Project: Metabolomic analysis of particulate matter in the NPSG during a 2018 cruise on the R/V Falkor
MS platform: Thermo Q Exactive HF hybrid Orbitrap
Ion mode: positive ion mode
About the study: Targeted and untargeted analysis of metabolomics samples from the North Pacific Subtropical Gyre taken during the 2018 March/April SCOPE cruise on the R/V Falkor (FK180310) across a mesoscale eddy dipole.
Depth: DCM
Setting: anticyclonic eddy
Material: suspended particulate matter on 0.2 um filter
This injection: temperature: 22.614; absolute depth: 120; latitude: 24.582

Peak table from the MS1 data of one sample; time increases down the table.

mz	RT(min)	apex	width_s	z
212.128	2.11	1.9e5	138	-
138.055	2.11	5.7e4	24	-
182.032	2.12	6.9e4	27	-
214.107	2.14	6.5e4	33	-
225.021	2.14	5.2e4	16	-
406.208	2.14	5.1e4	6	-
153.102	2.14	4.6e4	8	-
168.123	2.15	2.1e5	21	-
172.116	2.15	6.3e4	34	-
268.155	2.15	5.8e4	36	-
221.117	2.15	4.5e4	5	-
153.074	2.17	1.3e5	23	-
492.281	2.17	5.6e4	6	-
256.155	2.17	5.0e4	5	-
216.123	2.18	7.9e4	303	-
112.095	2.18	5.8e4	7	-
315.301	2.20	4.4e4	7	-
142.086	2.23	4.8e4	9	-
181.031	2.25	2.6e5	30	-
89.060	2.25	1.6e5	178	-
90.092	2.25	6.6e4	58	-
83.015	2.25	5.0e4	10	-
156.102	2.26	1.6e5	35	-
171.065	2.26	1.3e5	27	-
116.119	2.26	9.5e4	104	-
84.012	2.26	7.8e4	27	-
183.029	2.26	7.5e4	30	-
147.931	2.26	7.1e4	11	-
149.931	2.26	6.0e4	5	-
113.071	2.26	5.6e4	28	-
147.092	2.26	5.4e4	16	-
222.149	2.26	4.7e4	7	-
199.042	2.26	4.5e4	6	-
354.099	2.28	8.7e4	97	-
166.046	2.31	2.1e5	48	-
119.090	2.31	5.6e4	6	-
424.291	2.31	5.3e4	11	-
339.264	2.31	5.3e4	12	-
394.207	2.31	4.6e4	6	-
284.149	2.32	1.2e5	38	-
372.238	2.32	5.5e4	16	-
126.092	2.32	5.3e4	10	-
460.290	2.32	5.2e4	7	-
492.281	2.32	5.0e4	7	-
225.208	2.34	9.1e4	159	-
147.081	2.34	8.0e4	42	-
143.070	2.34	6.0e4	14	-
118.123	2.34	5.4e4	10	-
244.118	2.34	4.5e4	10	-
367.094	2.35	2.4e5	59	-
160.097	2.35	5.6e4	51	-
166.144	2.37	6.6e4	69	-
298.097	2.37	6.3e4	7	-
112.051	2.37	6.1e4	37	-
131.107	2.37	5.3e4	12	-
357.191	2.37	5.1e4	9	-
119.069	2.37	4.7e4	14	-
329.196	2.38	4.5e4	6	-
314.185	2.40	1.1e5	27	-
82.538	2.40	7.6e4	36	-
89.072	2.40	7.4e4	65	-
135.097	2.40	7.2e4	21	-
164.107	2.40	6.4e4	44	-
480.317	2.40	5.6e4	6	-
377.237	2.40	5.3e4	17	-
143.067	2.40	4.1e4	8	-
200.128	2.41	2.2e5	57	-
359.243	2.41	8.5e4	23	-
73.532	2.41	5.9e4	6	-
244.191	2.41	5.6e4	13	-
167.118	2.41	5.3e4	8	-
285.030	2.41	5.2e4	20	-
192.096	2.41	5.1e4	11	-
273.170	2.41	4.7e4	6	-
151.092	2.44	9.7e4	23	-
157.170	2.44	5.2e4	19	-
421.264	2.44	5.0e4	13	-
300.217	2.44	4.3e4	6	-
185.154	2.46	5.6e4	46	-
149.133	2.47	5.2e4	8	-
400.992	2.47	4.6e4	7	-
96.089	2.49	4.7e4	7	-
295.191	2.51	5.9e4	15	-
167.093	2.52	5.3e4	21	-
506.297	2.52	4.7e4	6	-
380.265	2.54	6.4e4	6	-
147.984	2.54	5.0e4	8	-
431.384	2.54	4.9e4	16	-
302.233	2.55	4.9e4	12	-
168.096	2.57	1.9e5	20	-
496.312	2.57	5.5e4	25	-
440.286	2.57	5.0e4	15	-
331.176	2.58	6.0e4	13	-
452.249	2.58	5.1e4	5	-
480.281	2.58	5.1e4	16	-
271.191	2.58	4.9e4	6	-
275.149	2.60	5.5e4	21	-
277.185	2.60	5.3e4	14	-
152.082	2.60	5.2e4	19	-
97.040	2.61	1.4e5	25	-
259.118	2.61	4.3e4	9	-
339.264	2.63	5.1e4	16	-
289.165	2.63	5.1e4	6	-
150.091	2.64	1.2e5	483	-
93.041	2.64	6.4e4	37	-
140.107	2.64	4.8e4	16	-
294.952	2.66	7.0e4	80	-
122.071	2.66	6.1e4	66	-
96.045	2.66	5.6e4	10	-
338.181	2.66	5.5e4	16	-
263.169	2.66	5.4e4	12	-
184.097	2.66	5.0e4	12	-
407.248	2.66	4.7e4	10	-
423.279	2.66	4.2e4	9	-
460.291	2.69	6.3e4	20	-
171.121	2.69	5.2e4	28	-
253.109	2.70	7.6e4	18	-
393.232	2.70	6.5e4	8	-
131.075	2.70	5.9e4	13	-
482.297	2.70	5.4e4	29	-
234.077	2.72	8.8e4	319	-
221.117	2.72	5.8e4	33	-
318.155	2.72	5.8e4	13	-
268.155	2.72	5.5e4	27	-
234.064	2.72	5.3e4	11	-
151.012	2.72	5.1e4	12	-
300.217	2.72	4.6e4	9	-
343.174	2.72	4.5e4	7	-
316.249	2.73	5.9e4	10	-
97.102	2.73	5.6e4	12	-
228.131	2.73	5.3e4	13	-
198.113	2.73	5.3e4	7	-
173.117	2.73	4.9e4	5	-
440.287	2.73	4.8e4	8	-
285.030	2.73	4.4e4	4	-
148.097	2.75	6.3e4	16	-
159.117	2.75	6.2e4	48	-
147.081	2.75	5.2e4	10	-
421.264	2.75	5.1e4	16	-
394.208	2.75	4.9e4	15	-
118.123	2.75	4.7e4	12	-
231.116	2.76	4.8e4	12	-
119.069	2.78	5.3e4	16	-
432.296	2.80	6.3e4	58	-
302.233	2.80	5.8e4	18	-
377.238	2.80	5.6e4	5	-
271.116	2.80	4.9e4	9	-
406.208	2.80	4.6e4	6	-
71.050	2.80	4.6e4	9	-
263.169	2.81	6.3e4	16	-
424.291	2.86	5.6e4	15	-
294.228	2.86	4.5e4	10	-
291.200	2.87	6.6e4	72	-
90.092	2.87	6.5e4	11	-
107.086	2.89	2.2e5	446	-
135.081	2.89	1.3e5	438	-
300.217	2.89	5.1e4	13	-
233.186	2.90	2.4e5	39	-
207.138	2.90	7.1e4	163	-
136.062	2.90	5.9e4	14	-
137.108	2.90	5.5e4	23	-
416.264	2.90	5.4e4	39	-
275.149	2.90	5.3e4	6	-
142.123	2.92	1.8e5	44	-
124.112	2.92	1.3e5	45	-
440.286	2.92	6.0e4	33	-
452.249	2.92	5.7e4	8	-
357.191	2.93	6.6e4	46	-
314.196	2.93	5.7e4	14	-
227.092	2.96	4.8e4	19	-
252.109	2.98	1.7e5	22	-
151.012	2.98	7.0e4	14	-
237.911	2.99	8.8e4	16	-
262.201	2.99	6.6e4	138	-
143.070	2.99	6.1e4	42	-
329.158	2.99	5.9e4	33	-
299.185	2.99	5.8e4	22	-
394.207	2.99	5.4e4	6	-
316.248	2.99	5.3e4	10	-
283.116	2.99	4.6e4	9	-
244.118	2.99	4.4e4	8	-
121.966	3.01	6.8e4	6	-
221.117	3.01	4.9e4	5	-
343.174	3.01	4.9e4	12	-
103.956	3.02	9.2e4	384	-
93.045	3.04	8.9e4	26	-
400.992	3.08	7.2e4	33	-
496.312	3.08	4.8e4	12	-
411.989	3.10	5.3e4	7	-
317.160	3.10	5.0e4	6	-
222.149	3.10	4.8e4	4	-
249.154	3.12	6.4e4	16	-
90.092	3.12	6.2e4	31	-
436.291	3.12	6.1e4	119	-
113.071	3.12	6.0e4	22	-
152.082	3.13	5.7e4	15	-
247.167	3.13	5.4e4	23	-
305.179	3.13	5.4e4	6	-
143.107	3.13	5.1e4	8	-
116.071	3.15	2.0e5	23	-
270.134	3.15	9.1e4	41	-
273.170	3.15	5.9e4	41	-
339.264	3.15	4.8e4	7	-
226.108	3.16	6.8e4	80	-
271.190	3.16	5.2e4	24	-
244.191	3.16	5.1e4	16	-
114.111	3.16	4.8e4	10	-
125.079	3.18	6.4e4	9	-
173.117	3.18	5.6e4	18	-
336.326	3.18	5.3e4	6	-
460.291	3.18	5.3e4	12	-
243.159	3.18	5.2e4	5	-
84.012	3.18	4.5e4	10	-
383.153	3.19	6.1e4	11	-
362.181	3.19	6.1e4	60	-
221.117	3.19	5.0e4	5	-
390.285	3.21	5.5e4	12	-
154.080	3.22	9.4e4	13	-
172.091	3.22	9.3e4	20	-
432.296	3.22	5.6e4	20	-
318.155	3.22	5.6e4	15	-
251.164	3.24	7.5e4	196	-
394.208	3.24	5.1e4	14	-
482.297	3.25	5.7e4	9	-
187.144	3.25	5.3e4	50	-
273.095	3.28	8.3e4	36	-
271.116	3.28	5.6e4	8	-
198.113	3.28	5.5e4	6	-
112.051	3.31	7.1e4	36	-
420.224	3.31	5.8e4	43	-
342.108	3.31	5.4e4	9	-
157.170	3.31	5.3e4	10	-
143.107	3.31	5.0e4	5	-
114.111	3.31	4.9e4	6	-
316.248	3.31	4.7e4	7	-
185.154	3.34	6.5e4	30	-
106.066	3.34	6.1e4	15	-
227.092	3.34	5.8e4	12	-
320.243	3.34	5.8e4	14	-
205.122	3.34	4.9e4	12	-
214.065	3.36	1.7e5	24	-
194.067	3.36	1.4e5	16	-
292.139	3.36	7.2e4	105	-
118.123	3.36	4.7e4	8	-
187.144	3.37	6.6e4	15	-
480.317	3.37	5.9e4	24	-
150.085	3.39	9.6e4	17	-
82.538	3.39	9.0e4	102	-
196.091	3.39	7.5e4	11	-
149.133	3.39	7.0e4	155	-
283.283	3.39	6.4e4	6	-
184.105	3.39	6.4e4	55	-
138.055	3.39	5.6e4	15	-
416.264	3.39	5.6e4	17	-
268.155	3.39	5.3e4	10	-
128.107	3.40	6.4e4	39	-
330.264	3.40	6.0e4	16	-
152.082	3.40	5.1e4	15	-
289.165	3.42	5.6e4	37	-
271.191	3.42	5.0e4	5	-
172.116	3.42	5.0e4	34	-
232.118	3.42	5.0e4	7	-
96.089	3.42	4.7e4	6	-
492.281	3.45	5.9e4	29	-
105.045	3.45	5.1e4	6	-
164.101	3.47	1.1e5	24	-
377.237	3.47	6.4e4	28	-
452.250	3.47	5.3e4	19	-
393.232	3.47	5.0e4	5	-
460.290	3.48	5.6e4	7	-
271.116	3.48	5.5e4	7	-
147.984	3.48	5.3e4	10	-
315.301	3.48	5.2e4	18	-
275.149	3.51	6.8e4	9	-
159.117	3.51	6.2e4	37	-
259.118	3.51	5.7e4	21	-
263.169	3.51	5.6e4	11	-
198.113	3.51	5.5e4	18	-
166.144	3.51	5.1e4	8	-
137.107	3.53	5.7e4	18	-
234.170	3.53	4.8e4	6	-
285.030	3.53	4.5e4	5	-
284.149	3.54	6.2e4	30	-
240.123	3.54	5.9e4	74	-
343.212	3.54	5.6e4	17	-
271.190	3.54	5.2e4	5	-
127.112	3.54	5.1e4	9	-
140.107	3.54	5.1e4	6	-
106.066	3.56	4.7e4	9	-
136.112	3.59	1.3e5	453	-
153.102	3.59	5.0e4	22	-
299.185	3.59	4.8e4	11	-
244.191	3.59	4.5e4	6	-
372.238	3.60	6.5e4	24	-
175.112	3.62	6.7e4	204	-
221.117	3.62	6.1e4	53	-
243.159	3.63	5.1e4	8	-
232.118	3.63	4.7e4	10	-
166.144	3.65	6.3e4	5	-
268.155	3.65	5.9e4	37	-
394.208	3.65	5.6e4	13	-
251.128	3.66	9.4e4	443	-
191.107	3.66	7.7e4	175	-
291.200	3.66	5.9e4	39	-
84.012	3.66	5.7e4	6	-
421.264	3.66	4.9e4	6	-
301.165	3.68	1.3e5	430	-
115.087	3.68	8.4e4	16	-
396.260	3.71	6.5e4	42	-
96.089	3.71	6.0e4	31	-
377.237	3.71	5.6e4	8	-
108.081	3.71	5.6e4	7	-
184.097	3.71	5.4e4	14	-
137.133	3.71	5.2e4	10	-
325.164	3.71	5.1e4	18	-
271.190	3.71	5.0e4	5	-
265.143	3.72	6.2e4	9	-
152.082	3.72	5.3e4	9	-
336.326	3.74	5.1e4	7	-
347.226	3.75	5.7e4	11	-
452.249	3.75	5.6e4	32	-
267.122	3.75	5.1e4	6	-
237.160	3.75	5.1e4	7	-
141.114	3.77	1.1e5	18	-
386.042	3.77	6.2e4	11	-
140.107	3.77	5.6e4	9	-
136.076	3.77	5.6e4	12	-
379.216	3.77	5.4e4	17	-
237.112	3.77	5.4e4	11	-
172.116	3.77	5.3e4	29	-
330.264	3.77	5.2e4	22	-
390.285	3.77	4.9e4	22	-
127.112	3.79	6.5e4	8	-
480.281	3.80	5.9e4	36	-
343.175	3.80	5.7e4	20	-
449.089	3.82	7.2e4	15	-
121.030	3.82	5.7e4	5	-
64.017	3.82	4.9e4	6	-
223.097	3.82	4.8e4	19	-
83.050	3.83	6.8e4	217	-
357.191	3.83	6.8e4	45	-
482.296	3.83	6.1e4	24	-
283.283	3.83	6.0e4	23	-
362.181	3.83	5.7e4	11	-
525.085	3.85	7.7e4	5	-
492.281	3.85	5.8e4	17	-
393.232	3.85	5.5e4	8	-
299.185	3.85	5.2e4	18	-
120.033	3.86	9.4e4	16	-
354.099	3.86	7.0e4	16	-
247.167	3.86	6.0e4	23	-
84.012	3.86	5.5e4	6	-
99.092	3.86	5.3e4	26	-
237.149	3.88	1.2e5	366	-
231.116	3.88	5.9e4	8	-
460.291	3.88	5.6e4	24	-
329.158	3.88	5.5e4	15	-
317.160	3.88	5.2e4	19	-
263.169	3.88	5.2e4	13	-
318.155	3.89	6.8e4	110	-
416.264	3.89	5.5e4	25	-
424.290	3.89	5.3e4	9	-
230.175	3.89	5.3e4	5	-
119.069	3.89	5.1e4	36	-
294.952	3.91	6.6e4	23	-
432.296	3.91	5.2e4	20	-
147.984	3.91	4.9e4	9	-
93.041	3.92	6.4e4	95	-
420.224	3.92	6.1e4	38	-
295.191	3.92	5.9e4	8	-
153.102	3.92	5.7e4	40	-
117.103	3.92	5.5e4	9	-
198.080	3.94	5.6e4	8	-
147.081	3.94	4.7e4	5	-
244.191	3.95	5.6e4	79	-
220.118	3.95	5.3e4	8	-
101.108	3.97	5.5e4	10	-
196.083	4.03	9.8e4	20	-
173.117	4.03	6.0e4	58	-
432.296	4.03	5.1e4	7	-
137.108	4.03	5.0e4	15	-
256.155	4.03	4.9e4	11	-
114.067	4.04	2.2e5	16	-
285.030	4.04	5.8e4	20	-
133.084	4.06	5.2e4	7	-
202.108	4.07	7.5e4	220	-
240.123	4.07	6.8e4	5	-
393.232	4.07	5.0e4	7	-
195.081	4.09	1.4e5	92	-
180.096	4.09	5.4e4	10	-
113.071	4.10	5.4e4	12	-
228.131	4.12	7.0e4	138	-
342.108	4.12	5.6e4	6	-
184.097	4.13	4.8e4	11	-
271.116	4.15	6.0e4	5	-
75.100	4.15	5.6e4	28	-
118.123	4.15	4.3e4	6	-
134.090	4.17	8.0e4	16	-
161.133	4.17	5.1e4	14	-
200.128	4.17	4.6e4	6	-
